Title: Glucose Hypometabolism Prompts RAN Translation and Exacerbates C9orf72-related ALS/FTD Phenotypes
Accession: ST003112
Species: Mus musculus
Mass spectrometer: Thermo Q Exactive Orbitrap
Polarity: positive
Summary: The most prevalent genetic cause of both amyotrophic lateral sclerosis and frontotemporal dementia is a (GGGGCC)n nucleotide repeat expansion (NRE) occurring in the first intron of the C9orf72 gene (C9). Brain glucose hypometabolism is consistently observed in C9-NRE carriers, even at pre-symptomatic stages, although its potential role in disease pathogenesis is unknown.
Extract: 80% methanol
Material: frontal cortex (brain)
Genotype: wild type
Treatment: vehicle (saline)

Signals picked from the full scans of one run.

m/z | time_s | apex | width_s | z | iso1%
286.067 | 754 | 3.1e4 | 13 | - | -
432.366 | 756 | 3.0e4 | 21 | - | -
358.874 | 758 | 8.0e4 | 37 | - | -
404.093 | 760 | 3.7e4 | 10 | - | -
243.073 | 761 | 2.0e5 | 30 | - | -
369.248 | 761 | 8.0e4 | 22 | 1 | 29
273.147 | 761 | 4.2e4 | 23 | - | -
375.222 | 761 | 4.0e4 | 12 | - | -
300.190 | 761 | 3.2e4 | 18 | - | -
165.008 | 761 | 2.3e4 | 19 | - | -
308.074 | 762 | 8.3e4 | 13 | - | -
188.115 | 762 | 8.2e4 | 10 | - | -
316.078 | 762 | 5.2e4 | 12 | - | -
380.856 | 762 | 5.0e4 | 22 | - | -
185.128 | 762 | 4.9e4 | 21 | - | -
179.127 | 762 | 4.7e4 | 27 | - | -
290.062 | 762 | 4.6e4 | 13 | - | -
233.914 | 762 | 3.3e4 | 47 | - | -
163.125 | 762 | 3.2e4 | 18 | - | -
273.036 | 764 | 3.0e5 | 13 | 1 | 8
219.004 | 764 | 1.6e5 | 10 | - | -
237.015 | 764 | 9.7e4 | 12 | - | -
459.114 | 764 | 2.6e4 | 10 | - | -
313.028 | 765 | 8.2e4 | 12 | - | -
291.046 | 765 | 7.0e4 | 14 | - | -
235.912 | 765 | 2.7e4 | 45 | - | -
303.046 | 766 | 1.6e5 | 13 | - | -
240.924 | 766 | 6.1e4 | 33 | - | -
274.091 | 766 | 4.3e4 | 13 | - | -
343.038 | 766 | 2.7e4 | 12 | - | -
357.248 | 767 | 7.8e4 | 23 | - | -
321.057 | 767 | 6.2e4 | 13 | - | -
478.833 | 767 | 2.5e4 | 17 | - | -
163.125 | 769 | 3.2e4 | 38 | - | -
163.126 | 769 | 2.9e4 | 9 | - | -
427.093 | 770 | 4.5e5 | 12 | 1 | 16
449.075 | 770 | 4.7e4 | 13 | - | -
262.906 | 771 | 3.8e4 | 26 | - | -
76.075 | 774 | 5.7e4 | 33 | - | -
300.890 | 774 | 2.5e4 | 14 | - | -
273.047 | 775 | 8.2e4 | 19 | - | -
265.007 | 777 | 2.8e4 | 5 | - | -
309.164 | 778 | 9.8e4 | 19 | - | -
260.052 | 778 | 5.7e4 | 10 | - | -
346.123 | 779 | 6.9e4 | 10 | - | -
161.128 | 779 | 3.7e4 | 21 | - | -
606.082 | 779 | 3.5e4 | 9 | - | -
161.078 | 779 | 3.3e4 | 36 | - | -
209.128 | 779 | 2.5e4 | 15 | - | -
164.070 | 779 | 2.5e4 | 326 | - | -
227.138 | 779 | 2.3e4 | 26 | - | -
198.167 | 780 | 5.4e4 | 339 | - | -
462.040 | 780 | 4.0e4 | 12 | - | -
140.081 | 780 | 3.1e4 | 79 | - | -
231.133 | 780 | 2.5e4 | 252 | - | -
194.102 | 782 | 6.2e4 | 64 | - | -
519.177 | 782 | 5.9e4 | 21 | 1 | 26
431.175 | 782 | 4.7e4 | 13 | - | -
417.159 | 782 | 4.1e4 | 15 | - | -
506.004 | 782 | 3.7e4 | 16 | - | -
213.159 | 782 | 3.4e4 | 269 | - | -
215.093 | 782 | 2.9e4 | 94 | - | -
147.055 | 782 | 2.7e4 | 70 | - | -
727.120 | 783 | 2.0e5 | 9 | 1 | 27
120.101 | 783 | 8.9e4 | 197 | - | -
170.092 | 783 | 7.3e4 | 159 | - | -
243.025 | 783 | 7.2e4 | 21 | - | -
405.160 | 783 | 6.1e4 | 11 | - | -
749.102 | 783 | 4.7e4 | 7 | - | -
156.101 | 783 | 4.1e4 | 353 | - | -
402.019 | 783 | 3.9e4 | 14 | - | -
216.160 | 783 | 3.4e4 | 325 | - | -
153.040 | 783 | 3.2e4 | 7 | - | -
138.066 | 783 | 2.9e4 | 326 | - | -
408.027 | 783 | 2.6e4 | 10 | - | -
165.102 | 783 | 2.6e4 | 226 | - | -
178.105 | 783 | 2.6e4 | 38 | - | -
131.089 | 783 | 2.5e4 | 41 | - | -
237.195 | 783 | 2.3e4 | 32 | - | -
194.117 | 784 | 1.9e5 | 469 | - | -
186.123 | 784 | 8.5e4 | 339 | - | -
329.073 | 784 | 6.9e4 | 11 | - | -
262.049 | 784 | 6.1e4 | 15 | - | -
442.040 | 784 | 6.0e4 | 14 | - | -
205.154 | 784 | 4.4e4 | 20 | - | -
422.104 | 784 | 3.8e4 | 9 | - | -
522.006 | 784 | 3.7e4 | 15 | - | -
374.154 | 784 | 2.8e4 | 20 | - | -
260.033 | 784 | 2.7e4 | 6 | - | -
97.028 | 784 | 2.5e4 | 9 | - | -
313.174 | 784 | 2.4e4 | 40 | - | -
190.107 | 785 | 1.3e5 | 322 | - | -
189.170 | 785 | 5.3e4 | 14 | - | -
213.093 | 785 | 4.5e4 | 32 | - | -
624.092 | 785 | 3.6e4 | 6 | - | -
709.932 | 785 | 2.9e4 | 10 | - | -
195.087 | 785 | 2.8e4 | 80 | - | -
239.138 | 786 | 1.4e5 | 231 | - | -
190.156 | 786 | 1.2e5 | 15 | - | -
144.138 | 786 | 7.2e4 | 71 | - | -
241.153 | 786 | 6.6e4 | 300 | - | -
214.098 | 786 | 6.4e4 | 94 | - | -
366.095 | 786 | 5.1e4 | 10 | - | -
298.186 | 786 | 4.5e4 | 20 | - | -
291.117 | 786 | 4.2e4 | 15 | - | -
225.015 | 786 | 3.9e4 | 12 | - | -
627.198 | 786 | 3.0e4 | 11 | - | -
257.098 | 786 | 2.6e4 | 71 | - | -
278.062 | 788 | 3.1e5 | 14 | 1 | 7
178.992 | 788 | 5.7e4 | 15 | - | -
257.148 | 788 | 5.3e4 | 120 | - | -
930.115 | 788 | 3.8e4 | 10 | - | -
302.062 | 788 | 3.3e4 | 19 | - | -
164.081 | 788 | 3.1e4 | 116 | - | -
127.038 | 788 | 3.0e4 | 12 | - | -
665.036 | 788 | 2.8e4 | 10 | - | -
175.143 | 788 | 2.5e4 | 28 | - | -
262.039 | 788 | 2.4e4 | 12 | - | -
405.007 | 789 | 4.4e5 | 14 | 1 | 11
191.065 | 789 | 9.6e4 | 9 | - | -
212.084 | 789 | 7.4e4 | 52 | - | -
283.017 | 789 | 6.4e4 | 15 | - | -
334.123 | 789 | 5.6e4 | 12 | - | -
212.105 | 789 | 5.6e4 | 54 | - | -
252.143 | 789 | 5.2e4 | 64 | - | -
190.097 | 789 | 4.8e4 | 67 | - | -
205.104 | 789 | 4.0e4 | 48 | - | -
145.133 | 789 | 3.0e4 | 188 | - | -
152.047 | 789 | 2.8e4 | 276 | - | -
422.034 | 790 | 4.2e5 | 14 | 1 | 10
359.083 | 790 | 1.5e5 | 10 | - | -
538.081 | 790 | 9.6e4 | 12 | 1 | 20
567.060 | 790 | 5.0e4 | 14 | - | -
351.067 | 790 | 3.6e4 | 16 | - | -
611.023 | 790 | 3.4e4 | 11 | - | -
333.056 | 790 | 2.7e4 | 10 | - | -
234.169 | 790 | 2.4e4 | 56 | - | -
306.074 | 790 | 2.4e4 | 36 | - | -
589.041 | 791 | 1.4e5 | 12 | 1 | 19
205.081 | 791 | 2.9e4 | 8 | - | -
147.112 | 793 | 3.2e4 | 27 | - | -
262.906 | 794 | 2.5e4 | 52 | - | -
199.180 | 796 | 7.2e4 | 283 | - | -
248.086 | 796 | 3.8e4 | 11 | - | -
235.117 | 796 | 2.3e4 | 71 | - | -
508.001 | 798 | 2.1e5 | 18 | 1 | 12
744.079 | 798 | 8.0e4 | 14 | 1 | 29
278.099 | 799 | 7.5e4 | 13 | - | -
290.268 | 799 | 4.2e4 | 335 | - | -
529.983 | 799 | 2.6e4 | 14 | - | -
235.079 | 799 | 2.5e4 | 53 | - | -
299.084 | 800 | 2.7e5 | 10 | 1 | 11
488.189 | 800 | 1.0e5 | 13 | 1 | 19
260.075 | 800 | 8.9e4 | 13 | - | -
321.065 | 800 | 2.5e4 | 10 | - | -
163.125 | 802 | 3.6e4 | 23 | - | -
214.070 | 802 | 3.4e4 | 12 | - | -
320.107 | 804 | 4.3e4 | 13 | - | -
261.036 | 808 | 4.3e5 | 13 | 1 | 7
305.000 | 808 | 4.6e4 | 12 | - | -
402.976 | 808 | 2.8e4 | 13 | - | -
290.097 | 808 | 2.6e4 | 16 | - | -
193.143 | 809 | 5.7e4 | 93 | - | -
329.003 | 809 | 3.8e4 | 132 | - | -
308.108 | 809 | 2.3e4 | 38 | - | -
263.086 | 811 | 4.2e5 | 12 | 1 | 10
217.106 | 811 | 4.2e4 | 101 | - | -
285.068 | 811 | 2.5e4 | 8 | - | -
375.113 | 812 | 6.2e4 | 12 | - | -
635.138 | 815 | 1.3e5 | 16 | 1 | 26
307.082 | 816 | 2.6e5 | 16 | 2 | 23
180.086 | 816 | 1.3e5 | 92 | - | -
141.102 | 816 | 2.8e4 | 332 | - | -
746.095 | 816 | 2.3e4 | 14 | - | -
158.117 | 817 | 8.3e4 | 379 | - | -
306.092 | 817 | 5.9e4 | 13 | - | -
340.079 | 817 | 3.0e4 | 13 | - | -
315.157 | 818 | 2.9e4 | 50 | - | -
230.124 | 820 | 3.7e4 | 39 | - | -
249.071 | 821 | 2.4e5 | 12 | 1 | 11
655.167 | 821 | 4.8e4 | 12 | - | -
212.148 | 821 | 4.4e4 | 85 | - | -
230.139 | 821 | 3.0e4 | 262 | - | -
234.133 | 821 | 2.5e4 | 90 | - | -
210.169 | 821 | 2.4e4 | 105 | - | -
163.139 | 822 | 3.0e4 | 12 | - | -
271.052 | 822 | 2.7e4 | 13 | - | -
111.091 | 824 | 2.7e4 | 318 | - | -
192.049 | 824 | 2.4e4 | 9 | - | -
168.122 | 825 | 1.4e5 | 305 | - | -
188.138 | 825 | 2.3e4 | 20 | - | -
100.039 | 826 | 2.7e4 | 325 | - | -
163.139 | 829 | 2.9e4 | 18 | - | -
183.974 | 830 | 5.3e4 | 62 | - | -
151.096 | 834 | 2.7e5 | 304 | 1 | 8
189.134 | 834 | 2.3e5 | 22 | 1 | 7
134.071 | 834 | 4.3e4 | 331 | - | -
235.912 | 834 | 2.7e4 | 94 | - | -
116.070 | 836 | 4.7e5 | 29 | 1 | 7
115.086 | 838 | 1.8e5 | 30 | - | -
590.087 | 840 | 8.3e4 | 14 | 1 | 19
428.035 | 840 | 5.4e4 | 38 | - | -
654.058 | 840 | 3.7e4 | 20 | - | -
163.139 | 840 | 3.1e4 | 39 | - | -
203.149 | 841 | 9.7e4 | 20 | - | -
233.914 | 841 | 2.8e4 | 92 | - | -
259.091 | 842 | 3.7e4 | 13 | - | -
542.126 | 842 | 2.5e4 | 9 | - | -
451.165 | 844 | 5.0e4 | 15 | - | -
70.128 | 844 | 2.8e4 | 8 | - | -
418.155 | 844 | 2.8e4 | 11 | - | -
408.159 | 845 | 3.0e5 | 13 | 1 | 17
452.149 | 845 | 5.4e4 | 14 | - | -
123.594 | 845 | 4.8e4 | 10 | - | -
366.149 | 845 | 4.7e4 | 14 | - | -
378.185 | 845 | 3.5e4 | 18 | - | -
269.075 | 845 | 3.1e4 | 11 | - | -
235.079 | 845 | 2.4e4 | 32 | - | -
336.138 | 846 | 4.3e5 | 11 | 1 | 13
343.052 | 846 | 3.7e5 | 13 | 1 | 12
538.165 | 846 | 2.3e5 | 15 | 1 | 23
287.086 | 846 | 1.4e5 | 11 | - | -
363.149 | 846 | 9.0e4 | 11 | - | -
475.201 | 846 | 8.4e4 | 13 | - | -
322.123 | 846 | 7.8e4 | 9 | - | -
612.179 | 846 | 4.1e4 | 13 | - | -
241.081 | 846 | 3.3e4 | 10 | - | -
626.212 | 846 | 2.9e4 | 6 | - | -
516.183 | 846 | 2.6e4 | 11 | - | -
447.037 | 846 | 2.6e4 | 15 | - | -
647.141 | 846 | 2.4e4 | 8 | - | -
244.190 | 846 | 2.4e4 | 265 | - | -
349.060 | 847 | 6.5e4 | 14 | - | -
609.186 | 847 | 3.3e4 | 10 | - | -
775.209 | 849 | 1.2e5 | 21 | 1 | 38
161.120 | 849 | 5.2e4 | 10 | - | -
158.044 | 849 | 5.0e4 | 17 | - | -
388.108 | 850 | 1.0e5 | 30 | 2 | 34
228.195 | 850 | 7.4e4 | 295 | - | -
667.080 | 850 | 3.9e4 | 15 | - | -
610.182 | 850 | 3.1e4 | 217 | - | -
398.981 | 850 | 2.9e4 | 13 | - | -
376.999 | 851 | 2.1e5 | 13 | - | -
174.112 | 851 | 2.9e4 | 341 | - | -
659.106 | 851 | 2.6e4 | 6 | - | -
320.107 | 852 | 3.3e4 | 13 | - | -
285.068 | 852 | 2.9e4 | 12 | - | -
134.059 | 852 | 2.6e4 | 330 | - | -
476.017 | 852 | 2.5e4 | 12 | - | -
263.086 | 854 | 4.1e5 | 14 | 1 | 8
212.084 | 854 | 5.4e4 | 42 | - | -
145.108 | 854 | 4.3e4 | 32 | - | -
245.076 | 855 | 9.1e4 | 13 | - | -
72.081 | 855 | 8.2e4 | 31 | - | -
439.154 | 855 | 2.4e4 | 14 | - | -
162.125 | 856 | 8.0e4 | 17 | - | -
372.214 | 856 | 7.0e4 | 16 | - | -
218.149 | 856 | 5.6e4 | 18 | - | -
183.109 | 858 | 6.9e4 | 14 | - | -
828.120 | 859 | 2.7e4 | 22 | - | -
249.070 | 860 | 2.9e5 | 13 | 1 | 8
291.081 | 862 | 1.0e5 | 13 | - | -
161.122 | 862 | 8.7e4 | 13 | - | -
313.063 | 862 | 5.2e4 | 13 | - | -
163.126 | 862 | 4.1e4 | 38 | - | -
271.052 | 862 | 3.4e4 | 13 | - | -
143.117 | 862 | 2.5e4 | 330 | - | -
487.993 | 864 | 2.6e4 | 18 | - | -
308.018 | 866 | 7.3e4 | 13 | - | -
368.039 | 866 | 2.6e4 | 16 | - | -
466.011 | 867 | 1.4e5 | 17 | 1 | 15
606.082 | 868 | 2.9e5 | 13 | 1 | 20
152.056 | 870 | 5.3e4 | 20 | - | -
119.060 | 870 | 3.1e4 | 336 | - | -
628.063 | 870 | 3.0e4 | 13 | - | -
163.139 | 870 | 2.8e4 | 40 | - | -
311.089 | 870 | 2.5e4 | 28 | - | -
212.086 | 871 | 5.0e4 | 39 | - | -
212.105 | 871 | 4.6e4 | 20 | - | -
259.020 | 871 | 4.2e4 | 16 | - | -
308.108 | 871 | 2.4e4 | 31 | - | -
338.029 | 872 | 2.1e5 | 13 | 1 | 7
183.964 | 872 | 8.3e4 | 15 | - | -
262.887 | 872 | 3.5e4 | 9 | - | -
360.010 | 872 | 2.3e4 | 11 | - | -
164.920 | 873 | 4.1e4 | 16 | - | -
142.938 | 875 | 9.0e4 | 13 | - | -
277.031 | 875 | 5.5e4 | 16 | - | -
294.057 | 875 | 3.5e4 | 21 | - | -
356.074 | 876 | 2.9e4 | 12 | - | -
248.075 | 879 | 2.7e4 | 11 | - | -
295.058 | 881 | 5.5e4 | 11 | - | -
174.123 | 884 | 4.7e4 | 17 | - | -
325.159 | 885 | 4.3e4 | 17 | - | -
147.105 | 888 | 4.4e4 | 9 | - | -
330.057 | 888 | 2.9e4 | 12 | - | -
406.144 | 890 | 5.2e4 | 18 | - | -
527.032 | 891 | 4.9e4 | 13 | - | -
232.164 | 892 | 1.7e5 | 13 | - | -
270.147 | 892 | 6.1e4 | 39 | - | -
246.155 | 892 | 4.0e4 | 16 | - | -
163.139 | 892 | 3.0e4 | 9 | - | -
360.067 | 893 | 7.0e4 | 13 | - | -
121.076 | 893 | 3.2e4 | 103 | - | -
150.091 | 893 | 2.7e4 | 311 | - | -
358.199 | 895 | 3.6e5 | 13 | 1 | 13
191.076 | 895 | 1.1e5 | 16 | - | -
169.094 | 895 | 8.9e4 | 16 | - | -
129.102 | 896 | 1.6e5 | 18 | 1 | 9
84.080 | 896 | 1.2e5 | 25 | - | -
147.107 | 897 | 8.0e4 | 12 | - | -
200.022 | 897 | 2.9e4 | 194 | - | -
147.101 | 897 | 2.8e4 | 21 | - | -
234.076 | 899 | 4.2e5 | 33 | 1 | 8
250.050 | 899 | 6.3e4 | 27 | - | -
92.070 | 899 | 3.9e4 | 48 | - | -
152.081 | 899 | 3.8e4 | 366 | - | -
315.157 | 899 | 3.2e4 | 35 | - | -
212.084 | 900 | 3.9e4 | 21 | - | -
252.971 | 901 | 3.2e4 | 17 | - | -
236.997 | 902 | 1.8e5 | 21 | - | -
316.050 | 902 | 3.9e4 | 18 | - | -
405.198 | 902 | 3.0e4 | 27 | - | -
306.074 | 904 | 5.5e4 | 14 | - | -
258.979 | 904 | 2.8e4 | 24 | - | -
215.015 | 905 | 2.5e5 | 15 | 1 | 7
261.120 | 906 | 2.7e4 | 45 | - | -
163.139 | 910 | 3.3e4 | 22 | - | -
446.082 | 912 | 5.2e4 | 12 | - | -
424.100 | 913 | 4.0e5 | 13 | 1 | 17
74.071 | 914 | 4.5e4 | 50 | - | -
163.125 | 914 | 3.8e4 | 137 | - | -
508.043 | 915 | 3.6e4 | 15 | - | -
170.117 | 917 | 2.5e4 | 335 | - | -
486.061 | 918 | 1.3e5 | 14 | 1 | 19
122.076 | 918 | 8.7e4 | 18 | - | -
212.084 | 918 | 3.4e4 | 40 | - | -
126.102 | 918 | 3.1e4 | 291 | - | -
163.140 | 918 | 3.1e4 | 8 | - | -
212.105 | 919 | 3.1e4 | 22 | - | -
180.101 | 919 | 2.9e4 | 165 | - | -
175.110 | 920 | 2.7e5 | 11 | - | -
386.205 | 920 | 1.8e5 | 17 | 1 | 16
260.170 | 920 | 1.4e5 | 22 | - | -
175.107 | 920 | 1.2e5 | 8 | - | -
152.070 | 920 | 8.0e4 | 342 | - | -
212.090 | 920 | 7.8e4 | 13 | - | -
175.106 | 920 | 4.6e4 | 19 | - | -
163.127 | 920 | 3.8e4 | 30 | - | -
214.179 | 920 | 3.5e4 | 85 | - | -
158.092 | 922 | 3.1e5 | 11 | - | -
391.282 | 922 | 1.2e5 | 378 | - | -
182.138 | 922 | 2.5e4 | 66 | - | -
115.094 | 923 | 1.1e5 | 382 | - | -
640.043 | 923 | 9.2e4 | 13 | 1 | 18
197.100 | 924 | 2.3e5 | 20 | - | -
114.055 | 924 | 8.0e4 | 372 | - | -
219.082 | 924 | 6.4e4 | 19 | - | -
70.065 | 924 | 4.8e4 | 28 | - | -
172.096 | 924 | 3.8e4 | 339 | - | -
140.001 | 924 | 2.6e4 | 223 | - | -
130.097 | 926 | 2.4e5 | 27 | - | -
295.076 | 926 | 2.8e4 | 19 | - | -
175.129 | 927 | 1.0e5 | 28 | - | -
175.133 | 927 | 4.4e4 | 26 | - | -
157.108 | 927 | 3.8e4 | 19 | - | -
253.095 | 927 | 2.4e4 | 22 | - | -
388.340 | 928 | 3.7e5 | 438 | - | -
175.125 | 928 | 2.5e5 | 24 | - | -
355.084 | 928 | 2.7e4 | 17 | - | -
340.018 | 929 | 3.7e5 | 12 | 1 | 8
344.973 | 929 | 7.1e4 | 13 | - | -
322.991 | 929 | 6.5e4 | 13 | - | -
175.131 | 929 | 6.4e4 | 24 | - | -
165.136 | 929 | 4.3e4 | 341 | - | -
130.589 | 931 | 1.1e5 | 20 | - | -
172.132 | 931 | 4.3e4 | 373 | - | -
175.102 | 931 | 3.8e4 | 26 | - | -
175.136 | 931 | 2.9e4 | 26 | - | -
175.141 | 931 | 2.5e4 | 26 | - | -
175.071 | 932 | 2.5e4 | 73 | - | -
89.059 | 933 | 7.0e4 | 384 | - | -
163.139 | 933 | 3.7e4 | 25 | - | -
341.002 | 936 | 2.5e5 | 20 | 1 | 7
166.049 | 936 | 2.9e4 | 72 | - | -
154.049 | 936 | 2.6e4 | 264 | - | -
175.112 | 937 | 1.7e5 | 8 | - | -
189.134 | 938 | 2.2e5 | 25 | 1 | 7
362.983 | 938 | 5.3e4 | 20 | - | -
212.148 | 938 | 4.0e4 | 80 | - | -
188.127 | 938 | 2.7e4 | 329 | - | -
358.028 | 940 | 1.7e5 | 18 | 1 | 10
136.086 | 940 | 3.4e4 | 140 | - | -
210.169 | 940 | 2.4e4 | 77 | - | -
113.070 | 941 | 9.9e4 | 337 | - | -
523.996 | 941 | 9.4e4 | 30 | - | -
184.096 | 941 | 5.6e4 | 287 | - | -
181.096 | 941 | 3.1e4 | 329 | - | -
124.039 | 944 | 7.0e4 | 343 | - | -
163.139 | 944 | 3.4e4 | 24 | - | -
